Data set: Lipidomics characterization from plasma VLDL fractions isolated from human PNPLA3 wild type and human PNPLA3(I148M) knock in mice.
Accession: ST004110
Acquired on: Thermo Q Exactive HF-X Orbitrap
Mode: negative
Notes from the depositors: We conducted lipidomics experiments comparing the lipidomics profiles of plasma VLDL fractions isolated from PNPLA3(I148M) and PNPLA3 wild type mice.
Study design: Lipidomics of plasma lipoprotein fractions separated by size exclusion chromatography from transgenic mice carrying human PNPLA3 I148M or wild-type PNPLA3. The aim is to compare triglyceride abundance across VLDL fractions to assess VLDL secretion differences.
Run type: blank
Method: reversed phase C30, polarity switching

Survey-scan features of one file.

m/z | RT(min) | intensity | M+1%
498.4432 | 22.07 | 1.5e5 | -
736.5861 | 22.09 | 2.8e5 | -
614.5668 | 22.09 | 1.9e5 | -
440.4197 | 22.09 | 1.7e5 | -
767.7483 | 22.09 | 1.5e5 | -
1210.0974 | 22.09 | 1.4e5 | -
300.0818 | 22.09 | 1.2e5 | -
588.8987 | 22.10 | 1.6e5 | -
472.9109 | 22.10 | 1.4e5 | -
843.8934 | 22.10 | 1.4e5 | -
952.9385 | 22.10 | 1.2e5 | -
369.1031 | 22.12 | 2.9e5 | -
992.0017 | 22.12 | 1.6e5 | -
639.6239 | 22.13 | 1.8e5 | -
798.6074 | 22.13 | 1.8e5 | -
1211.1017 | 22.13 | 1.7e5 | -
722.7140 | 22.13 | 1.5e5 | -
1001.0479 | 22.13 | 1.4e5 | -
239.1292 | 22.13 | 1.3e5 | -
833.8296 | 22.13 | 1.1e5 | -
817.7774 | 22.14 | 2.2e5 | -
1007.9960 | 22.14 | 2.2e5 | -
310.9312 | 22.14 | 2.0e5 | -
822.8014 | 22.14 | 1.9e5 | -
342.0534 | 22.14 | 1.5e5 | -
241.0946 | 22.14 | 1.5e5 | -
675.6679 | 22.14 | 1.4e5 | -
793.6302 | 22.14 | 1.1e5 | -
715.6146 | 22.16 | 2.4e5 | -
665.6757 | 22.16 | 2.2e5 | -
246.9775 | 22.16 | 1.8e5 | -
399.9600 | 22.16 | 1.5e5 | -
278.1110 | 22.16 | 1.4e5 | -
285.9675 | 22.16 | 1.4e5 | -
1238.1308 | 22.16 | 1.3e5 | -
694.6826 | 22.17 | 2.5e5 | -
661.6520 | 22.17 | 2.4e5 | -
788.8327 | 22.17 | 2.1e5 | -
854.9621 | 22.17 | 1.8e5 | -
314.1090 | 22.17 | 1.3e5 | -
1667.9608 | 22.19 | 2.0e5 | -
249.1743 | 22.19 | 1.9e5 | -
556.8713 | 22.19 | 1.8e5 | -
287.0695 | 22.19 | 1.8e5 | -
582.5582 | 22.19 | 1.7e5 | -
530.4707 | 22.19 | 1.4e5 | -
748.6204 | 22.19 | 1.2e5 | -
572.8226 | 22.19 | 1.1e5 | -
244.1067 | 22.19 | 1.0e5 | -
224.8473 | 22.20 | 2.6e5 | -
689.6839 | 22.20 | 1.8e5 | -
1229.0576 | 22.20 | 1.7e5 | -
794.7697 | 22.20 | 1.5e5 | -
720.6538 | 22.20 | 1.4e5 | -
773.7772 | 22.20 | 1.4e5 | -
637.6437 | 22.22 | 2.1e5 | -
973.0165 | 22.22 | 1.9e5 | -
903.9110 | 22.22 | 1.6e5 | -
610.5902 | 22.22 | 1.4e5 | -
229.0505 | 22.22 | 1.1e5 | -
1767.9561 | 22.23 | 1.5e5 | -
218.0780 | 22.23 | 1.4e5 | -
541.4615 | 22.23 | 1.3e5 | -
345.9830 | 22.23 | 1.2e5 | -
760.8004 | 22.25 | 1.5e5 | -
906.8954 | 22.25 | 1.5e5 | -
255.1100 | 22.25 | 1.5e5 | -
1064.0585 | 22.25 | 1.4e5 | -
581.5775 | 22.25 | 1.3e5 | -
267.0103 | 22.25 | 1.1e5 | -
1211.1008 | 22.26 | 2.2e5 | -
1567.9687 | 22.26 | 2.0e5 | -
358.0859 | 22.26 | 1.6e5 | -
542.8554 | 22.26 | 1.5e5 | -
737.5822 | 22.27 | 2.5e5 | -
249.2194 | 22.27 | 2.2e5 | -
1144.9636 | 22.27 | 2.0e5 | -
923.9028 | 22.27 | 1.9e5 | -
763.6059 | 22.27 | 1.8e5 | -
655.6142 | 22.27 | 1.6e5 | -
250.1593 | 22.27 | 1.5e5 | -
229.0375 | 22.27 | 1.5e5 | -
689.7186 | 22.29 | 2.2e5 | -
693.6546 | 22.29 | 1.8e5 | -
718.7544 | 22.29 | 1.6e5 | -
314.9530 | 22.29 | 1.5e5 | -
244.0554 | 22.29 | 1.4e5 | -
1966.9331 | 22.29 | 1.4e5 | -
558.5031 | 22.30 | 1.9e5 | -
595.5290 | 22.30 | 1.9e5 | -
727.6483 | 22.30 | 1.8e5 | -
294.1795 | 22.30 | 1.5e5 | -
494.8527 | 22.30 | 1.5e5 | -
746.7844 | 22.30 | 1.5e5 | -
805.7969 | 22.30 | 1.3e5 | -
237.0758 | 22.32 | 2.4e5 | -
221.1543 | 22.32 | 1.8e5 | -
691.6194 | 22.32 | 1.4e5 | -
365.1352 | 22.32 | 1.3e5 | -
878.8647 | 22.33 | 2.0e5 | -
1184.0698 | 22.33 | 1.9e5 | -
642.5981 | 22.33 | 1.8e5 | -
300.9760 | 22.33 | 1.6e5 | -
987.0329 | 22.33 | 1.3e5 | -
498.4434 | 22.33 | 1.1e5 | -
284.9427 | 22.33 | 9.9e4 | -
280.9668 | 22.35 | 1.6e5 | -
837.8181 | 22.35 | 1.5e5 | -
315.0819 | 22.35 | 1.4e5 | -
1157.0383 | 22.35 | 1.4e5 | -
554.5263 | 22.35 | 1.3e5 | -
1011.8723 | 22.36 | 2.0e5 | -
993.0061 | 22.36 | 1.8e5 | -
1405.9460 | 22.36 | 1.3e5 | -
1201.0261 | 22.38 | 2.7e5 | 61
787.8293 | 22.38 | 2.6e5 | -
610.5901 | 22.38 | 1.6e5 | -
344.0909 | 22.39 | 2.0e5 | -
904.9166 | 22.39 | 1.5e5 | -
466.9444 | 22.39 | 1.4e5 | -
539.4869 | 22.39 | 1.3e5 | -
248.9494 | 22.40 | 2.9e5 | -
875.8811 | 22.40 | 2.6e5 | -
224.8459 | 22.40 | 2.4e5 | -
1100.9773 | 22.40 | 1.6e5 | -
675.6677 | 22.40 | 1.6e5 | -
232.9318 | 22.40 | 1.4e5 | -
1020.0335 | 22.42 | 1.9e5 | 73
777.7695 | 22.42 | 1.8e5 | -
1029.8741 | 22.42 | 1.5e5 | -
905.8919 | 22.43 | 2.5e5 | 57
952.9382 | 22.43 | 1.9e5 | -
719.5877 | 22.43 | 1.8e5 | -
1257.0878 | 22.43 | 1.8e5 | -
1001.0481 | 22.43 | 1.7e5 | -
655.6142 | 22.43 | 1.7e5 | -
247.9800 | 22.43 | 1.5e5 | -
816.8643 | 22.43 | 1.5e5 | -
490.9626 | 22.43 | 1.3e5 | -
614.5661 | 22.45 | 1.7e5 | -
313.0466 | 22.46 | 2.1e5 | -
638.5985 | 22.46 | 1.8e5 | -
1173.9967 | 22.46 | 1.6e5 | -
639.5620 | 22.46 | 1.5e5 | -
511.4367 | 22.46 | 1.5e5 | -
1036.0279 | 22.48 | 2.0e5 | -
763.6050 | 22.48 | 1.9e5 | -
301.1154 | 22.49 | 2.0e5 | -
384.0830 | 22.49 | 2.0e5 | -
469.4266 | 22.49 | 1.7e5 | -
485.1628 | 22.49 | 1.7e5 | -
794.7690 | 22.51 | 1.4e5 | -
1014.0625 | 22.51 | 1.3e5 | -
1467.9770 | 22.51 | 1.2e5 | -
979.9653 | 22.53 | 2.5e5 | 61
789.7464 | 22.53 | 2.5e5 | -
964.9743 | 22.53 | 2.5e5 | -
355.0872 | 22.53 | 2.4e5 | -
286.0270 | 22.53 | 2.0e5 | -
471.9435 | 22.53 | 1.3e5 | -
556.8716 | 22.53 | 1.2e5 | -
282.0982 | 22.53 | 1.2e5 | -
292.0904 | 22.55 | 2.5e5 | -
212.9106 | 22.55 | 2.0e5 | -
508.8941 | 22.55 | 1.5e5 | -
703.6993 | 22.55 | 1.4e5 | -
962.9584 | 22.55 | 1.3e5 | -
722.7142 | 22.56 | 2.0e5 | -
344.0909 | 22.56 | 1.8e5 | -
987.0335 | 22.56 | 1.8e5 | -
1256.0847 | 22.56 | 1.7e5 | 106
581.5130 | 22.56 | 1.6e5 | -
374.9070 | 22.56 | 1.5e5 | -
367.1353 | 22.56 | 1.5e5 | -
244.1066 | 22.56 | 1.4e5 | -
558.5042 | 22.56 | 1.4e5 | -
711.6861 | 22.56 | 1.3e5 | -
843.8924 | 22.58 | 1.6e5 | -
284.9427 | 22.58 | 1.5e5 | -
670.6309 | 22.58 | 1.3e5 | -
739.7177 | 22.59 | 2.1e5 | -
1007.9963 | 22.59 | 1.7e5 | 83
285.9674 | 22.59 | 1.6e5 | -
278.1108 | 22.59 | 1.6e5 | -
1211.1030 | 22.59 | 1.5e5 | -
317.0968 | 22.59 | 1.4e5 | -
1064.0588 | 22.61 | 1.5e5 | -
383.3534 | 22.61 | 1.5e5 | -
228.9054 | 22.62 | 2.6e5 | -
1056.1074 | 22.62 | 2.0e5 | -
248.8288 | 22.62 | 1.7e5 | -
1238.1302 | 22.62 | 1.6e5 | -
329.1584 | 22.62 | 1.3e5 | -
656.8857 | 22.62 | 1.1e5 | -
232.9318 | 22.64 | 1.7e5 | -
244.0555 | 22.65 | 1.5e5 | -
253.0890 | 22.65 | 1.2e5 | -
731.7667 | 22.66 | 2.7e5 | -
920.9107 | 22.66 | 2.1e5 | -
1021.0360 | 22.66 | 1.9e5 | -
